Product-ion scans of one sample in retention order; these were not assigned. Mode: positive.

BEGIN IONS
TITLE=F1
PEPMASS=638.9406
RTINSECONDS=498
87.0481 121
89.0667 129
99.0834 155
101.1011 148
115.0798 202
117.0623 199
117.0953 596
133.0906 170
137.1107 123
157.1070 235
175.1022 150
175.1376 627
186.1077 148
233.1769 263
313.2060 272
331.1815 200
371.2430 130
389.2196 230
389.2551 228
445.2874 121
447.2569 430
505.3000 236
506.3391 122
563.3480 205
581.2371 381
582.2448 121
612.4155 621
612.9158 226
613.4197 145
621.3871 333
635.4318 999
635.7317 317
635.9337 609
636.3956 188
636.4329 217
637.3104 156
END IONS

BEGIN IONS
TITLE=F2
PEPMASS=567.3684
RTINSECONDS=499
89.0639 38
99.0870 32
117.0953 67
133.0879 59
166.0987 32
175.1385 48
217.1992 51
253.2182 33
313.2005 37
331.2150 68
387.2286 42
389.2519 117
437.2393 38
438.2400 36
447.2931 53
462.2931 36
491.3107 43
491.8138 40
495.2809 40
505.3458 37
520.8248 32
549.3517 31
553.3187 72
563.3732 68
564.3835 65
565.3610 99
567.3693 999
END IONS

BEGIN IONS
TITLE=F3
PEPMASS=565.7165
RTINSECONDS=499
89.0657 368
115.0809 505
117.0962 705
133.0907 396
175.1386 298
217.2003 400
313.1991 376
331.2094 345
371.2445 478
389.2495 498
433.2690 427
447.2984 999
505.3292 470
520.3220 419
553.3203 560
562.6851 353
563.0123 341
563.3380 470
563.3856 866
END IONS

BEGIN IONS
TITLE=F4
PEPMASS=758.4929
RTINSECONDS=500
81.0364 13
87.0500 23
99.0852 29
103.0443 34
115.0796 19
117.0955 83
133.0914 13
157.1073 28
157.1274 21
158.0780 16
175.1367 46
186.1275 29
207.1267 12
215.1518 9
233.1797 32
255.1589 10
313.2035 19
331.2156 17
333.1543 14
371.2382 9
389.2503 32
391.1997 18
447.2924 29
449.2375 34
505.3350 20
507.2742 12
563.3857 12
565.3179 22
621.4149 9
623.3685 26
681.4085 36
713.9601 16
729.4910 11
739.4524 20
740.4529 14
758.4922 999
END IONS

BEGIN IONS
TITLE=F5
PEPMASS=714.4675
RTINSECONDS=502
81.0371 8
87.0504 9
99.0847 15
103.0453 17
108.0912 10
115.0811 11
117.0960 57
118.0986 8
133.0910 10
157.1089 21
157.1246 19
175.1392 37
186.1284 22
233.1792 26
291.2059 8
313.1985 13
331.2135 11
361.1852 13
371.2437 8
389.2561 26
390.2568 7
419.2283 20
447.2952 20
477.2709 19
478.2747 10
505.3354 14
535.3120 28
563.3808 9
593.3536 24
594.3541 8
651.3913 20
685.4669 14
709.4376 21
710.4268 12
711.4418 8
714.4665 999
END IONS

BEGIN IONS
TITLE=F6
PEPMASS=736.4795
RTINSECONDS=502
81.0367 14
87.0506 14
99.0856 24
103.0449 30
108.0904 14
115.0797 15
117.0958 77
133.0906 10
137.1119 10
157.1091 31
157.1251 22
175.1366 51
186.1279 37
191.0939 11
233.1777 27
291.2220 10
313.2018 16
331.2114 12
335.2595 28
347.1683 19
371.2453 17
389.2514 28
405.2133 15
447.2975 35
463.2527 25
505.3369 20
521.2915 29
563.3808 17
579.3346 34
580.3379 10
621.4185 15
637.3727 21
638.3782 12
695.4260 19
707.4749 16
736.4791 999
END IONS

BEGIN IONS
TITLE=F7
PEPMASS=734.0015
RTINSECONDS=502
87.0483 232
99.0854 273
103.0436 232
108.0913 254
115.0806 185
117.0962 893
118.0972 134
131.0750 189
133.0903 154
157.1072 262
157.1270 364
175.1379 734
186.1277 262
233.1801 405
255.1613 134
291.2225 138
306.2849 210
335.2617 135
347.1711 137
389.2543 402
405.2132 158
447.2934 204
463.2562 236
505.3325 188
521.2944 164
563.3728 148
579.3416 291
621.4159 170
637.3802 181
638.3961 145
695.4202 401
696.4089 143
707.4678 143
729.9838 272
730.4940 999
730.9919 487
END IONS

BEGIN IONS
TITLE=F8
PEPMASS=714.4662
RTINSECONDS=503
87.0512 8
99.0855 15
103.0451 18
115.0807 13
117.0959 47
131.0759 7
137.1124 7
157.1070 14
157.1277 12
172.0937 7
175.1367 37
177.1181 8
186.1283 16
205.1127 11
215.1496 12
233.1788 22
255.1608 15
313.1986 13
331.2152 20
361.1872 25
371.2410 10
389.2515 22
390.2571 9
419.2260 22
447.2928 19
477.2696 16
478.2700 8
505.3365 15
535.3044 12
593.3510 25
651.3925 27
652.3946 8
685.9648 10
709.4402 25
710.4357 16
714.4667 999
END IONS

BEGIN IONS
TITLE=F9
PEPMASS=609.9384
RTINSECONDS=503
59.0593 95
81.0377 123
87.0508 139
89.0669 146
99.0864 151
108.0930 100
117.0955 999
137.1134 123
157.1107 206
175.1372 643
177.1221 99
186.1286 166
233.1768 293
255.1609 160
313.2015 385
331.2158 292
371.2442 213
389.2521 621
390.2582 170
429.2773 133
447.2939 714
448.2955 130
505.3356 416
506.3401 145
563.3759 535
564.3815 146
606.3831 407
606.7111 147
607.0501 166
607.3802 190
END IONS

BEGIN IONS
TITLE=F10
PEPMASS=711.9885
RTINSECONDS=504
81.0373 136
99.0850 135
103.0417 270
115.0801 235
117.0959 859
118.0973 177
133.0888 149
147.0680 197
157.1244 367
175.1372 999
186.1305 417
205.1092 188
233.1782 317
255.1601 288
291.2173 207
303.1436 126
313.2057 157
331.2104 199
361.1887 312
389.2538 262
419.2290 433
447.2957 379
477.2706 243
535.3091 290
545.3718 116
563.3728 184
593.3503 203
651.3906 276
685.9750 201
708.4797 661
708.7869 384
708.9836 373
709.1246 482
709.4399 569
709.7899 123
710.4388 231
END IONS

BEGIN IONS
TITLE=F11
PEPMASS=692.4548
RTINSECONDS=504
81.0391 8
87.0526 14
99.0870 12
103.0449 20
115.0815 9
117.0955 43
118.0989 8
157.1079 20
175.1376 45
179.1029 8
186.1304 20
233.1772 27
291.2209 11
313.2023 19
331.2130 12
375.1995 21
389.2488 27
433.2454 17
434.2436 9
447.2950 25
491.2842 23
505.3319 11
549.3248 23
563.3787 12
607.3638 24
608.3704 9
634.7355 8
663.4485 10
663.9426 17
664.4543 10
665.4100 15
689.4424 15
692.4528 999
END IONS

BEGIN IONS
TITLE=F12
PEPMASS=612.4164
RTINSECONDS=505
81.0374 10
99.0868 9
115.0793 14
117.0959 60
133.0902 9
157.1073 20
157.1267 12
175.1375 34
186.1306 8
233.1782 16
255.1595 11
313.2020 25
331.2097 28
371.2429 17
389.2521 56
429.2870 10
447.2930 48
448.2966 13
487.3234 9
503.3165 11
505.3374 44
506.3424 16
535.3423 8
563.3785 32
564.3660 11
612.4162 999
END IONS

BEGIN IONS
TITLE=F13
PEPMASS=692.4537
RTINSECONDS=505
81.0369 11
103.0448 17
115.0806 23
117.0965 58
118.1000 17
133.0893 9
144.0803 10
157.1084 23
161.0850 19
175.1375 32
179.1023 13
186.1294 26
233.1808 25
255.1618 13
313.2008 23
331.2141 19
371.2442 17
375.2001 38
389.2521 22
433.2430 33
447.2964 29
491.2817 28
505.3331 20
549.3289 20
550.3218 17
603.4197 10
607.3706 23
608.3635 12
621.4125 9
663.4534 21
663.9513 12
664.4677 12
665.4092 33
666.4174 14
689.4487 17
692.4528 999
END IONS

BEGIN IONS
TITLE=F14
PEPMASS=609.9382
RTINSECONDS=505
95.0914 93
115.0796 89
117.0963 423
123.1222 91
149.1373 125
151.1526 98
157.1276 129
161.1370 98
163.1534 102
175.1378 358
179.1838 130
186.1286 100
189.1707 136
203.1814 127
217.1965 130
233.1788 135
257.2310 96
259.2462 100
285.2603 219
313.2015 211
331.2148 149
369.3543 999
370.3575 395
371.2427 141
389.2507 417
390.2258 92
429.2853 106
447.2928 413
448.2990 103
505.3362 400
525.2902 109
563.3755 202
564.3837 145
583.3345 91
606.3867 214
606.7155 180
END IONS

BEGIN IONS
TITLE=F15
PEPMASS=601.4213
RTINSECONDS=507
99.0854 243
115.0821 260
117.0954 820
133.0894 316
157.1067 270
175.1371 586
233.1814 330
255.1619 223
313.2020 249
331.2094 244
371.2394 198
389.2518 999
390.2557 232
445.2858 187
447.2944 809
448.2956 230
481.2651 232
505.3379 622
506.3337 204
513.3205 242
539.3044 249
563.3782 295
564.3788 192
571.3621 185
597.3450 427
598.3527 187
598.6995 206
599.3721 228
599.7109 252
END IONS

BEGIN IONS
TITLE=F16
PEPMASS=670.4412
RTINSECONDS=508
81.0384 14
115.0806 14
117.0594 16
117.0947 68
157.1046 15
157.1277 10
175.1018 10
175.1363 59
177.1192 10
186.1283 26
233.1792 20
234.1831 13
255.1586 10
313.2021 21
331.1702 12
331.2157 12
389.2167 33
389.2521 37
447.2613 34
447.2893 35
448.2623 13
477.3046 12
505.3000 22
505.3369 24
545.3668 11
563.3419 26
621.3757 17
622.3881 13
641.4313 25
641.9384 23
642.4349 13
667.4059 11
670.4395 999
END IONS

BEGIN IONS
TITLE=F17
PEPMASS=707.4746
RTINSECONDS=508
81.0376 23
87.0528 18
99.0855 45
115.0813 21
117.0963 77
131.0748 64
133.0900 28
157.1071 38
157.1263 31
175.1362 38
186.1292 39
191.1306 21
215.1485 24
233.1796 40
255.1577 18
313.1963 21
331.2101 19
347.2024 27
389.2519 29
390.2580 15
405.2526 35
447.2945 27
463.2880 32
505.2971 20
505.3353 19
521.3325 31
563.3628 19
579.3726 25
637.4138 38
638.4037 18
670.4410 60
670.9448 24
695.4572 27
703.9355 17
705.4628 17
707.4748 999
END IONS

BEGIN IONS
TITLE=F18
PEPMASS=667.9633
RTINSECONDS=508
87.0498 80
99.0853 88
108.0898 122
115.0797 170
117.0599 87
117.0967 516
157.1096 182
157.1281 139
175.1377 318
186.1275 63
233.1751 163
291.1877 67
313.1976 81
371.2415 86
389.2123 158
389.2506 214
393.2061 75
447.2652 188
505.3010 146
505.3329 133
506.3071 92
547.3697 69
563.3469 124
621.3803 175
622.3870 108
641.4348 225
641.9429 177
664.4526 216
664.7666 905
664.9521 159
665.0985 999
665.4341 784
665.7679 265
666.0822 81
666.4118 92
END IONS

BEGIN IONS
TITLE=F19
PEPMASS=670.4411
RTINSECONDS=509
81.0378 17
87.0480 14
99.0854 20
115.0802 11
117.0596 20
117.0958 64
118.0999 11
157.1056 24
157.1268 10
175.1375 37
176.1412 9
186.1285 13
233.1783 23
255.1608 9
313.2034 26
331.2128 12
361.2162 8
371.2401 10
389.2197 22
389.2535 26
429.2721 8
447.2554 27
447.2911 25
448.2689 13
487.3281 12
503.3248 9
505.3018 21
506.3159 8
563.3521 22
610.4197 11
621.3698 12
641.4448 37
641.9402 25
642.4397 12
667.4957 8
670.4392 999
END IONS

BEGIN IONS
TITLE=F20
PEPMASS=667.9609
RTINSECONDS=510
99.0849 98
108.0922 130
115.0783 119
117.0591 93
117.0957 388
157.1093 118
157.1277 84
175.1013 85
175.1358 254
186.1259 108
215.1484 76
233.1783 140
255.1595 73
313.2050 100
331.2098 74
389.2157 146
389.2523 130
447.2596 142
447.2888 162
448.2821 65
505.2990 103
505.3329 103
563.3306 86
563.3837 76
621.3828 176
641.4394 222
641.9339 257
664.4547 351
664.7627 916
664.9238 67
664.9686 131
665.1001 999
665.4335 843
665.7659 356
666.0976 182
666.4409 85
END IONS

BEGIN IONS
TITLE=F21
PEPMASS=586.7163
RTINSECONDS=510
87.0500 36
89.0670 50
99.0834 56
117.0960 132
157.1123 47
175.1378 36
177.1159 52
233.1783 33
255.1603 31
313.1986 43
331.2113 32
375.2186 47
389.2529 119
437.2354 52
447.2931 82
495.2760 52
505.3313 70
549.8311 35
553.3206 50
563.3749 39
578.3548 50
578.8643 45
584.0231 34
584.3782 111
585.0205 36
586.7144 999
END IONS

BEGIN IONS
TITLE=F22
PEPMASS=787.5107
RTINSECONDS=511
81.0377 13
87.0493 31
89.0672 13
99.0860 34
103.0435 18
115.0802 22
117.0961 99
118.1008 11
133.0894 12
147.0711 11
157.1081 43
158.0788 21
175.1369 89
177.1151 14
186.1286 36
215.1501 25
233.1790 31
313.2024 25
331.2093 15
333.1526 14
389.2533 45
391.1974 22
447.2935 31
448.2973 12
449.2366 20
453.2970 12
505.3367 20
507.2847 20
563.3741 20
565.3261 22
623.3655 24
681.4016 26
682.4099 15
739.4482 41
785.5336 13
787.5143 999
END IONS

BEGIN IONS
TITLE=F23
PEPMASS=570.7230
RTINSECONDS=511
87.0508 377
89.0667 303
99.0850 348
115.0800 335
117.0960 999
133.0902 384
157.1284 228
175.1379 643
233.1755 296
313.1990 661
322.8644 345
331.2096 594
389.2486 641
393.2096 400
411.2457 316
429.2804 230
447.2977 615
448.2958 309
498.8164 264
505.3359 486
506.3408 275
509.2930 486
527.8350 301
555.3420 261
556.3537 264
563.3785 277
567.3300 356
568.3580 238
END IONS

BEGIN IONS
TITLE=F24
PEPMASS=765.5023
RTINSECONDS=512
81.0368 16
87.0496 13
99.0853 25
103.0438 17
108.0915 9
115.0798 18
117.0968 71
147.0697 9
157.1073 28
157.1252 22
165.0881 11
175.1377 72
186.1283 23
215.1502 25
233.1785 26
291.2196 9
313.2039 27
331.2150 26
347.1663 12
371.2428 16
389.2543 37
405.2128 33
447.2964 24
463.2546 21
505.3353 16
521.2911 21
563.3813 10
579.3400 21
621.4219 11
637.3752 25
695.4202 32
696.4274 15
736.4973 11
753.4616 32
754.4659 13
765.5001 999
END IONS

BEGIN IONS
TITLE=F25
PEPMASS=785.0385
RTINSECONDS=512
87.0503 100
99.0859 251
103.0441 109
108.0919 75
115.0812 162
117.0965 635
133.0893 81
137.1127 70
157.1090 109
157.1263 131
158.0794 98
175.1381 379
176.1398 87
186.1278 238
215.1523 83
233.1785 194
291.2213 86
313.2025 98
331.2174 63
333.1560 103
371.2423 77
389.2521 117
447.2940 147
449.2388 110
505.3368 146
507.2763 93
563.3823 81
565.3212 66
623.3632 176
681.3993 152
682.4039 73
739.4370 168
781.0288 450
781.5287 999
782.0292 556
782.5373 137
END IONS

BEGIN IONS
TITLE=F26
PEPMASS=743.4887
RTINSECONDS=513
81.0373 14
99.0866 17
103.0438 21
115.0796 16
117.0961 57
157.1090 22
157.1264 27
175.1377 57
177.1146 11
186.1288 24
233.1796 29
244.1673 10
255.1617 12
291.2210 11
313.2011 25
361.1837 16
371.2406 19
389.2510 38
419.2260 25
447.2955 33
448.2955 14
477.2699 21
505.3359 24
535.3127 19
536.3132 13
563.3753 21
593.3545 29
621.4214 12
651.3956 25
679.4636 16
709.4394 27
710.4401 14
714.4849 12
714.9916 10
743.4875 999
END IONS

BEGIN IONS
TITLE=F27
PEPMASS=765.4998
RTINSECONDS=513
99.0855 16
103.0443 22
108.0905 16
115.0815 14
117.0967 75
133.0908 14
157.1075 39
157.1283 29
175.1377 57
186.1273 22
215.1514 12
233.1798 35
244.1695 11
255.1581 12
313.2023 17
331.2117 25
347.1727 16
371.2422 16
387.2338 11
389.2528 26
390.2677 12
405.2173 17
429.2863 14
447.2959 39
463.2600 25
505.3324 20
521.2947 21
563.3755 14
579.3381 33
637.3770 29
695.4258 26
737.4868 11
753.4623 44
754.4645 17
763.5204 13
765.5008 999
END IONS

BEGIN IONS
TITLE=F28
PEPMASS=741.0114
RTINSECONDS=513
87.0510 140
99.0855 379
103.0446 284
108.0913 192
117.0960 999
137.1109 179
157.1269 314
172.0945 186
175.1367 813
186.1288 177
205.1121 214
233.1792 573
255.1569 142
291.2176 148
313.2002 246
331.2135 207
361.1828 173
371.2449 169
389.2531 462
419.2337 159
438.2909 193
438.7948 145
447.2934 274
467.3149 227
477.2672 339
505.3360 322
535.3077 286
563.3771 189
593.3552 283
651.3934 245
679.4655 184
709.4377 326
710.4425 158
714.4924 141
737.4991 379
END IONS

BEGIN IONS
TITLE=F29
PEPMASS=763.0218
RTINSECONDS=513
87.0500 198
99.0849 249
103.0447 263
115.0813 194
117.0956 759
118.0992 111
157.1121 162
157.1250 196
163.1014 227
175.1369 595
186.1292 237
215.1508 118
233.1771 314
249.1382 129
273.1888 125
291.2199 163
313.2049 184
331.2101 126
347.1666 221
389.2577 205
390.2520 113
405.2110 165
447.2962 393
463.2475 120
505.3365 160
521.2967 246
563.3765 125
579.3338 284
621.4163 144
637.3766 285
695.4171 177
753.4533 209
759.0137 239
759.5154 999
760.0142 452
760.5188 225
END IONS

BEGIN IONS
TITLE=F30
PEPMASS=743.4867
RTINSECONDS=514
81.0388 10
87.0500 17
99.0850 23
103.0450 19
115.0813 24
117.0965 83
133.0925 13
157.1097 31
157.1253 25
175.1363 36
177.1154 10
186.1278 18
215.1547 11
233.1798 26
255.1595 13
313.2010 19
361.1848 23
371.2387 11
389.2527 40
419.2275 32
429.2889 13
447.2948 48
448.2968 18
467.3131 10
477.2680 38
505.3385 29
535.3119 21
563.3835 17
593.3546 21
651.3904 27
652.3926 10
679.4603 12
709.4369 27
710.4401 12
737.4996 13
743.4872 999
END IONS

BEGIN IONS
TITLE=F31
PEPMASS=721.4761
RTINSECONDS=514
81.0384 9
87.0508 16
99.0855 26
103.0443 26
108.0915 11
115.0807 17
117.0964 59
118.1004 9
157.1085 18
157.1282 28
161.0874 13
175.1366 54
179.1038 10
186.1290 23
233.1793 33
313.2017 18
371.2374 12
375.2004 25
389.2527 43
433.2430 29
434.2517 9
447.2930 32
491.2840 41
492.2847 9
505.3398 22
549.3281 19
607.3710 21
621.4312 9
665.4070 34
666.4130 11
692.4602 14
718.1164 12
718.4609 35
718.7892 11
719.4467 12
721.4750 999
END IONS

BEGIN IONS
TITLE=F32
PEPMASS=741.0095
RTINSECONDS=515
99.0857 229
103.0448 148
108.0894 144
115.0801 369
117.0961 999
133.0907 180
157.1060 367
157.1241 240
175.1373 857
186.1292 340
205.1114 160
233.1788 372
291.2206 244
313.1977 209
331.2136 281
361.1827 230
389.2509 465
390.2626 149
409.2745 208
419.2289 164
438.2922 263
447.2936 371
467.3158 318
477.2713 262
496.3323 195
505.3387 388
525.3565 159
535.3090 183
593.3556 278
651.3941 264
709.4296 259
710.4413 149
736.9974 179
737.5019 763
738.0056 432
738.5023 145
END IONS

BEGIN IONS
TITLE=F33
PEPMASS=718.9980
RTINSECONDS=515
87.0497 185
97.0706 129
99.0849 182
103.0444 422
108.0920 142
115.0807 273
117.0958 863
157.1083 353
157.1256 321
161.0856 135
175.1379 999
176.1434 137
179.1036 141
186.1287 329
215.1482 140
233.1783 392
291.2254 123
313.2038 150
331.2139 124
375.1996 172
389.2522 287
390.2528 118
429.2829 140
433.2442 237
447.3002 187
491.2861 316
505.3381 163
549.3239 201
563.3795 130
607.3688 261
621.4153 118
665.4073 302
692.4677 208
692.9670 128
715.4864 231
715.9899 152
END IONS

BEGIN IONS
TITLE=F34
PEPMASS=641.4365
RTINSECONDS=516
81.0379 7
99.0856 7
115.0809 9
117.0960 52
133.0895 11
157.1088 21
175.1375 40
186.1292 24
233.1772 22
313.2021 22
331.2111 28
371.2412 15
387.2373 8
389.2532 55
390.2557 11
429.2788 7
445.2797 10
447.2934 45
448.2947 13
449.2956 6
487.3241 6
503.3194 6
505.3358 45
506.3377 18
561.3605 6
563.3759 40
564.3837 12
619.4066 8
620.7422 6
621.0680 6
621.4189 30
622.4230 7
641.4366 999
END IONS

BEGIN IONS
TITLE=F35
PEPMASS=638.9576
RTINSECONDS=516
81.0380 45
87.0503 39
99.0857 42
115.0795 57
117.0958 279
133.0913 49
157.1082 87
157.1272 166
175.1375 241
186.1274 64
233.1776 121
255.1591 45
313.2033 108
331.2127 80
371.2434 98
389.2552 245
390.2565 78
429.2798 68
447.2933 297
448.2867 79
487.3224 68
505.3374 195
506.3343 75
563.3790 173
564.3772 55
620.7429 41
621.4160 163
635.4149 642
635.7480 999
636.0813 723
636.4185 376
636.7501 101
637.3918 48
END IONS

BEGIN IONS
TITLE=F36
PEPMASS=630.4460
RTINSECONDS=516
87.0498 234
89.0662 155
99.0856 251
115.0804 210
117.0963 919
133.0916 230
157.1261 256
175.1373 633
186.1280 164
221.1428 175
233.1770 385
313.2002 358
331.2112 385
361.2015 174
371.2463 190
389.2534 951
390.2526 141
447.2950 999
448.2954 313
477.2874 138
505.3378 633
506.3125 241
506.3408 242
525.2960 200
535.3391 165
545.3595 130
563.3767 419
564.3832 144
583.3328 163
606.0630 125
621.4207 304
622.4141 172
END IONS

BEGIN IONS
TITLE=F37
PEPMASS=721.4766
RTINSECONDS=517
81.0375 25
87.0499 18
99.0874 29
103.0437 16
115.0788 27
117.0964 72
131.0753 11
133.0899 18
157.1076 29
157.1270 19
161.0885 13
175.1368 40
177.1156 22
179.0992 13
215.1499 17
233.1786 25
244.1717 11
317.1527 10
331.2148 16
371.2389 16
375.2018 19
389.2563 34
433.2429 44
447.2995 34
491.2858 20
492.2933 12
505.3327 20
549.3266 19
550.3265 10
563.3747 13
607.3627 23
665.4166 23
692.4724 11
692.9710 10
718.4836 11
721.4736 999
END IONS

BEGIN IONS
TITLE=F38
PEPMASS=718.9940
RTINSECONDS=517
87.0498 300
99.0849 235
103.0439 205
108.0888 178
115.0801 309
117.0960 999
131.0754 182
157.1064 289
157.1262 199
161.0859 198
166.0949 157
175.1357 431
176.1400 235
179.1024 162
233.1823 428
291.2192 145
313.1973 272
371.2412 150
375.2009 325
389.2545 422
429.2868 160
433.2412 270
447.2907 309
491.2869 285
492.2886 146
505.3297 164
549.3260 329
607.3649 327
608.3676 187
665.4163 409
692.4818 145
698.7973 164
715.4828 786
715.9852 458
716.4214 140
716.7639 224
END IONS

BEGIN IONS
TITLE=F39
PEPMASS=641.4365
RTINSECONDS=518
81.0383 10
89.0646 7
99.0860 14
115.0793 11
117.0963 55
118.0995 7
157.1075 19
157.1259 18
175.1363 36
186.1285 13
233.1787 13
255.1616 13
291.2234 9
313.1994 22
314.2030 8
331.2122 27
371.2413 15
387.2368 9
389.2527 60
390.2596 13
429.2843 12
445.2804 8
447.2925 70
448.2984 19
503.3152 10
505.3341 56
506.3364 11
561.3576 11
563.3752 38
564.3795 16
620.7378 14
621.0667 9
621.4204 42
622.4200 14
638.3736 8
641.4359 999
END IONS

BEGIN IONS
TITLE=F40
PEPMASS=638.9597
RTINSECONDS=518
87.0503 82
108.0915 54
115.0797 109
117.0959 366
118.0979 50
157.1071 140
157.1271 87
175.1362 267
186.1274 55
215.1467 55
233.1774 111
255.1621 66
313.2007 156
331.2103 128
371.2454 46
389.2524 269
390.2552 63
447.2942 353
503.3235 54
505.3332 258
506.3357 52
563.3792 213
564.3767 50
603.4086 46
619.4044 50
621.4180 194
622.4213 51
635.4144 660
635.6824 46
635.7478 999
636.0813 607
636.4169 269
636.7507 91
637.4272 69
END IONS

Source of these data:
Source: Mus musculus
Mass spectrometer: impact
Method: LC-MS C18 positive ESI, maXis Impact
Health: Chagas disease (infected)
Time: day 24 post-infection
Latitude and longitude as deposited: 32.84 N, 117.26 W
Treatment: Trypanosoma cruzi infection (CL+Luc)
Extract: 50% methanol
Infection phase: post
Material: feces
MassIVE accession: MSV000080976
